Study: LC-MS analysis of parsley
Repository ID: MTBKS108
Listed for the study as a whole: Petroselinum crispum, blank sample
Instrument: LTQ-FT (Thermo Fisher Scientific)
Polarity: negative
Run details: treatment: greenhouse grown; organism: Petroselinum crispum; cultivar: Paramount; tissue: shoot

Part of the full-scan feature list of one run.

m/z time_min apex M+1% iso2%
1333.8363 46.01 1.8e5 92 -
1051.2587 46.01 1.6e5 130 -
995.3008 46.15 1.5e6 50 18
863.3160 46.20 1.8e5 - -
1127.2856 46.26 2.8e6 65 19
1127.7872 46.26 1.3e6 145 -
1409.3604 46.26 6.0e5 140 -
1173.2882 46.26 4.8e5 65 24
609.1457 46.31 2.6e6 31 7
845.2123 46.31 1.3e6 86 -
509.2242 46.31 2.8e5 25 -
563.1403 46.38 7.2e6 29 6
465.1984 46.38 2.6e5 23 -
1029.3434 46.38 2.4e5 - -
341.1242 46.47 1.8e5 - -
487.1822 46.47 1.6e5 23 -
991.2707 46.52 1.4e6 48 19
383.1348 46.58 7.4e5 21 -
855.2556 46.58 5.0e5 42 10
1021.2819 46.64 1.0e6 49 18
1157.2938 46.64 5.2e5 60 25
1203.3003 46.69 2.1e5 61 24
1233.3110 46.73 1.8e6 63 24
639.1560 46.73 1.7e6 31 9
1187.3057 46.73 7.3e5 61 22
1041.2482 46.73 2.6e5 48 -
447.0930 46.73 2.1e5 20 -
543.1719 46.82 3.3e5 26 -
1063.2887 46.82 3.0e5 57 21
469.1352 46.87 5.1e5 23 5
665.1352 46.94 1.5e6 33 19
621.1460 46.94 7.2e5 31 16
811.1919 46.94 1.7e5 - -
1259.2889 46.99 5.7e5 65 33
695.1465 46.99 2.2e5 - -
843.4209 46.99 2.1e5 46 15
489.1976 47.06 2.8e5 24 -
593.1504 47.16 5.3e6 30 -
1187.3061 47.16 1.6e6 63 25
1233.3100 47.16 1.3e6 61 25
1484.3788 47.16 1.9e5 138 -
299.0562 47.16 1.8e5 17 -
595.1606 47.36 6.9e5 28 7
479.2135 47.36 4.1e5 24 -
613.2123 47.36 2.3e5 31 -
609.1455 47.36 1.9e5 - -
1073.3709 47.36 1.6e5 - -
491.2134 47.43 6.0e5 24 -
465.1979 47.43 4.2e5 24 -
563.1405 47.43 4.0e5 32 -
419.1922 47.43 3.9e5 20 -
1243.2963 47.50 4.8e5 62 36
1069.3378 47.50 2.1e5 - -
545.1302 47.56 2.9e5 29 -
1213.2860 47.56 1.5e5 65 -
649.1397 47.63 4.8e6 32 10
605.1506 47.63 2.9e6 32 9
1299.2849 47.63 1.0e6 66 27
573.1821 47.77 3.0e5 28 -
695.1469 47.77 2.6e5 35 -
577.2857 47.84 1.8e5 - -
431.0984 47.97 2.2e6 23 4
863.2017 47.97 4.6e5 48 -
847.2658 48.03 2.9e5 47 -
371.1711 48.03 2.6e5 18 -
735.2138 48.03 2.5e5 32 -
591.3052 48.03 1.6e5 33 -
1081.2423 48.08 2.5e5 54 -
677.2828 48.08 2.1e5 38 -
491.2136 48.08 1.8e5 26 -
467.2134 48.14 5.0e5 25 -
523.1820 48.14 1.7e5 26 -
1117.3590 48.19 2.8e5 51 -
1065.3047 48.19 2.6e5 53 -
1067.3207 48.19 1.9e5 47 -
605.1504 48.23 7.7e6 31 14
651.1513 48.23 1.9e6 31 8
975.7181 48.23 5.9e5 19 -
976.2179 48.23 2.4e5 - -
1301.8022 48.23 2.3e5 16 -
649.1396 48.39 8.7e6 32 -
1299.2811 48.45 1.3e7 65 26
974.7146 48.50 1.8e6 - -
975.2161 48.50 1.0e6 - -
1121.2970 48.66 2.8e5 55 28
1299.7830 48.70 1.9e6 39 -
974.2129 48.74 1.8e6 - -
1179.3331 48.81 1.6e5 53 -
1314.2873 48.88 4.6e5 141 -
529.1924 48.88 3.1e5 - -
1065.3052 48.88 2.6e5 44 27
1329.2951 48.94 2.9e6 68 27
1329.7988 48.94 5.4e5 47 -
989.2186 48.94 5.2e5 110 -
491.2134 48.94 1.5e5 - -
1004.2250 48.99 3.6e5 115 -
635.1613 49.04 3.8e6 31 -
1344.3003 49.04 4.6e5 131 -
1095.3174 49.08 4.8e5 55 29
1359.8018 49.08 4.1e5 46 -
